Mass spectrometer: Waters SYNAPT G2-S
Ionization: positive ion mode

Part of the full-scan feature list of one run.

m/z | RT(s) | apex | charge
327.202 | 406 | 1.1e2 | -
133.058 | 406 | 1.0e2 | -
229.101 | 407 | 2.5e2 | -
135.074 | 407 | 2.1e2 | -
219.050 | 408 | 2.8e2 | -
199.177 | 408 | 2.6e2 | -
97.984 | 409 | 1.2e2 | -
258.884 | 409 | 1.2e2 | -
312.329 | 410 | 3.2e2 | -
251.123 | 410 | 2.4e2 | -
214.141 | 410 | 2.2e2 | -
167.912 | 410 | 1.6e2 | -
117.929 | 410 | 1.2e2 | -
194.113 | 411 | 4.3e2 | -
192.946 | 411 | 3.9e2 | -
201.884 | 411 | 3.2e2 | -
222.958 | 411 | 2.0e2 | -
317.054 | 411 | 1.7e2 | -
293.105 | 411 | 1.4e2 | -
90.969 | 411 | 9.2e1 | -
182.186 | 413 | 1.8e2 | -
136.924 | 413 | 1.5e2 | -
173.040 | 413 | 1.3e2 | -
131.943 | 413 | 1.3e2 | -
367.267 | 413 | 1.2e2 | -
218.111 | 413 | 1.1e2 | -
158.956 | 414 | 2.3e2 | -
277.098 | 414 | 2.2e2 | -
241.103 | 414 | 6.1e1 | -
122.054 | 416 | 2.6e2 | -
105.026 | 416 | 2.5e2 | -
429.245 | 416 | 2.0e2 | -
136.070 | 416 | 1.9e2 | -
225.107 | 416 | 1.7e2 | -
182.130 | 416 | 1.1e2 | -
231.118 | 417 | 2.9e2 | -
184.990 | 417 | 2.0e2 | -
197.074 | 417 | 1.4e2 | -
172.146 | 417 | 6.1e1 | -
301.074 | 417 | 4.3e2 | -
504.352 | 417 | 3.7e2 | -
174.144 | 417 | 3.0e2 | -
236.936 | 417 | 2.2e2 | -
236.166 | 417 | 2.0e2 | -
138.958 | 417 | 1.8e2 | -
114.959 | 417 | 1.1e2 | -
497.245 | 418 | 4.3e2 | -
130.960 | 418 | 4.2e2 | -
197.125 | 418 | 3.3e2 | -
141.977 | 418 | 3.2e2 | -
175.107 | 418 | 2.3e2 | -
261.130 | 418 | 1.4e2 | -
384.269 | 418 | 1.3e2 | -
177.120 | 418 | 8.1e1 | -
219.051 | 419 | 3.1e2 | -
230.888 | 419 | 3.0e2 | -
145.030 | 419 | 3.0e2 | -
133.059 | 419 | 2.0e2 | -
131.924 | 419 | 1.6e2 | -
209.978 | 419 | 1.5e2 | -
371.234 | 419 | 1.2e2 | -
273.130 | 419 | 9.8e1 | -
101.958 | 420 | 1.4e2 | -
327.204 | 420 | 1.1e2 | -
150.123 | 421 | 3.0e2 | -
334.227 | 421 | 2.7e2 | -
101.933 | 421 | 1.4e2 | -
233.070 | 421 | 1.4e2 | -
302.082 | 421 | 1.2e2 | -
247.891 | 421 | 1.7e2 | -
148.033 | 422 | 1.9e2 | -
208.941 | 422 | 1.4e2 | -
192.140 | 422 | 2.3e2 | -
172.971 | 422 | 2.2e2 | -
172.127 | 422 | 1.4e2 | -
187.121 | 422 | 1.1e2 | -
171.144 | 423 | 4.0e2 | -
127.973 | 423 | 2.3e2 | -
134.053 | 423 | 9.5e1 | -
140.953 | 423 | 9.2e1 | -
168.950 | 424 | 1.9e2 | -
172.107 | 424 | 1.9e2 | -
140.990 | 424 | 1.4e2 | -
241.881 | 424 | 1.4e2 | -
259.150 | 425 | 4.6e2 | -
109.962 | 425 | 1.8e2 | -
138.982 | 425 | 1.7e2 | -
197.125 | 426 | 3.5e2 | -
199.176 | 426 | 3.0e2 | -
219.895 | 426 | 2.2e2 | -
110.002 | 426 | 1.4e2 | -
302.078 | 426 | 1.4e2 | -
135.986 | 427 | 2.1e2 | -
179.062 | 427 | 1.8e2 | -
124.081 | 427 | 1.8e2 | -
144.976 | 427 | 1.8e2 | -
231.119 | 429 | 3.3e2 | -
114.965 | 429 | 2.1e2 | -
167.912 | 429 | 1.9e2 | -
184.881 | 429 | 1.7e2 | -
